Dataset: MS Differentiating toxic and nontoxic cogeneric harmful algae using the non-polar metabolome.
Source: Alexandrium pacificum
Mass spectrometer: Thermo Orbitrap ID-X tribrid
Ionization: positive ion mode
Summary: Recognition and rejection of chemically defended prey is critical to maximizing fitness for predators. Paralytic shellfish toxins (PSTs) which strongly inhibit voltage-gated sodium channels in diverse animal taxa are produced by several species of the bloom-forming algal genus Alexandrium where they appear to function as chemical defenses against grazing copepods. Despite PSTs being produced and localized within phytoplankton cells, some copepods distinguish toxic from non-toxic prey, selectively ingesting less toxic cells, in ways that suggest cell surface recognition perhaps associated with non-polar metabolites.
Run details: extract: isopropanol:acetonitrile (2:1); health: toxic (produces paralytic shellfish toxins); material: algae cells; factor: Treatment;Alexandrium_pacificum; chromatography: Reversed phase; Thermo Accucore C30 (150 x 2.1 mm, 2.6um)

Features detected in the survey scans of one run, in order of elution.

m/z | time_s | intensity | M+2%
1034.927 | 570 | 8.9e5 | -
1147.058 | 570 | 6.0e5 | 50
1074.964 | 571 | 7.6e5 | -
885.789 | 571 | 6.6e5 | 21
950.911 | 572 | 1.9e6 | 20
964.927 | 572 | 1.5e6 | 21
1319.235 | 572 | 4.5e6 | 45
932.864 | 572 | 4.4e6 | 21
982.880 | 572 | 3.6e6 | 26
1359.266 | 572 | 1.5e6 | 61
1307.235 | 572 | 1.4e6 | 50
338.342 | 572 | 9.9e5 | -
1421.282 | 572 | 9.1e5 | 67
770.681 | 573 | 3.5e6 | 18
1129.010 | 573 | 2.0e6 | 30
371.316 | 573 | 1.8e6 | -
279.159 | 573 | 1.7e6 | -
1179.021 | 573 | 1.7e6 | 37
668.634 | 573 | 1.1e6 | -
1333.250 | 573 | 1.0e6 | 48
836.728 | 573 | 4.6e6 | 24
1293.219 | 573 | 3.5e6 | 52
369.352 | 573 | 1.8e6 | -
1917.803 | 573 | 7.3e5 | -
1282.222 | 573 | 6.7e5 | -
1100.979 | 574 | 3.4e6 | -
1267.203 | 574 | 2.1e6 | 44
968.901 | 574 | 7.2e5 | 20
1891.787 | 574 | 6.8e5 | 86
1028.958 | 575 | 3.0e6 | 27
1078.974 | 575 | 2.5e6 | 40
984.896 | 575 | 1.3e6 | 20
1092.989 | 575 | 2.1e6 | 37
1042.974 | 575 | 2.0e6 | 26
1013.851 | 575 | 1.6e6 | 26
963.835 | 575 | 1.4e6 | 22
1060.927 | 576 | 6.8e5 | 36
908.901 | 576 | 6.7e5 | 22
1082.968 | 576 | 6.0e5 | -
838.822 | 576 | 4.7e6 | 18
892.869 | 576 | 1.6e6 | 22
922.917 | 576 | 5.7e5 | 21
1105.010 | 578 | 2.5e6 | 31
1131.026 | 578 | 2.6e6 | 30
1076.979 | 578 | 1.8e6 | -
886.838 | 578 | 1.2e6 | 23
1050.964 | 578 | 8.6e5 | 30
464.373 | 578 | 6.0e5 | -
1084.984 | 578 | 5.8e5 | 35
1102.995 | 579 | 8.3e5 | -
1004.958 | 580 | 2.6e6 | 22
1018.974 | 580 | 1.8e6 | 31
939.835 | 580 | 1.5e6 | 25
978.942 | 580 | 1.2e6 | 29
992.958 | 580 | 9.0e5 | 28
913.820 | 580 | 6.8e5 | 20
1241.021 | 581 | 1.3e6 | 49
994.916 | 581 | 7.4e5 | 34
1111.000 | 581 | 7.1e5 | 28
1044.989 | 581 | 5.9e5 | 26
1030.974 | 581 | 6.9e5 | 25
1179.026 | 581 | 5.9e5 | -
1408.284 | 583 | 5.8e5 | 38
1403.328 | 583 | 3.0e6 | 62
1036.927 | 583 | 7.0e5 | 32
492.405 | 584 | 4.6e6 | -
996.932 | 584 | 2.6e6 | 23
1377.313 | 584 | 2.7e6 | 48
1360.286 | 584 | 6.9e5 | 52
1133.042 | 585 | 1.3e6 | 31
1088.958 | 585 | 1.3e6 | 30
920.901 | 585 | 5.8e5 | 19
1334.270 | 585 | 1.6e6 | 49
1105.011 | 585 | 1.4e6 | 26
1351.297 | 585 | 1.3e6 | 51
866.854 | 586 | 2.0e6 | 19
1261.120 | 587 | 8.9e5 | 49
1090.989 | 587 | 6.4e5 | 36
1032.989 | 588 | 3.1e6 | 26
1047.005 | 588 | 2.1e6 | 26
988.927 | 588 | 7.2e5 | 16
936.896 | 589 | 4.0e6 | 21
967.866 | 589 | 2.1e6 | 21
448.327 | 589 | 6.0e5 | -
1119.020 | 595 | 3.9e6 | 38
922.916 | 605 | 6.8e5 | 25
1301.166 | 610 | 7.7e5 | 56
493.408 | 619 | 1.5e6 | -
658.541 | 653 | 6.6e5 | -
413.266 | 681 | 3.4e6 | 4
393.297 | 686 | 5.5e5 | -
301.141 | 689 | 1.5e6 | -
922.786 | 703 | 3.1e6 | 18
822.755 | 703 | 2.7e6 | 14
876.802 | 703 | 2.7e6 | 20
848.770 | 703 | 2.5e6 | -
850.786 | 703 | 2.1e6 | 18
894.755 | 703 | 2.0e6 | -
868.739 | 703 | 1.7e6 | 25
896.770 | 703 | 1.5e6 | 15
968.770 | 703 | 1.2e6 | 18
794.724 | 703 | 9.6e5 | 19
750.559 | 703 | 7.7e5 | 16
926.745 | 703 | 6.9e5 | 35
948.802 | 703 | 6.7e5 | -
940.739 | 703 | 6.7e5 | -
874.786 | 703 | 5.9e5 | -
872.770 | 703 | 5.8e5 | -
814.619 | 704 | 3.1e6 | -
800.604 | 704 | 2.0e6 | 15
786.588 | 704 | 1.4e6 | -
886.619 | 704 | 8.1e5 | -
772.573 | 704 | 7.9e5 | -
846.755 | 704 | 7.2e5 | -
886.692 | 704 | 7.0e5 | -
658.541 | 704 | 6.7e5 | -
918.755 | 704 | 6.7e5 | 11
1110.788 | 705 | 6.0e5 | -
226.951 | 705 | 2.5e6 | -
430.914 | 705 | 2.3e6 | -
498.901 | 705 | 1.8e6 | -
566.889 | 705 | 1.4e6 | -
770.851 | 705 | 1.3e6 | -
362.926 | 705 | 1.3e6 | -
702.864 | 705 | 1.3e6 | -
634.876 | 705 | 1.1e6 | -
838.838 | 705 | 9.2e5 | -
906.826 | 705 | 8.7e5 | -
1042.801 | 705 | 7.6e5 | -
974.813 | 705 | 7.5e5 | -
158.964 | 705 | 6.3e5 | -
800.604 | 713 | 2.3e6 | 15
814.619 | 713 | 2.1e6 | 12
786.588 | 713 | 6.4e5 | 17
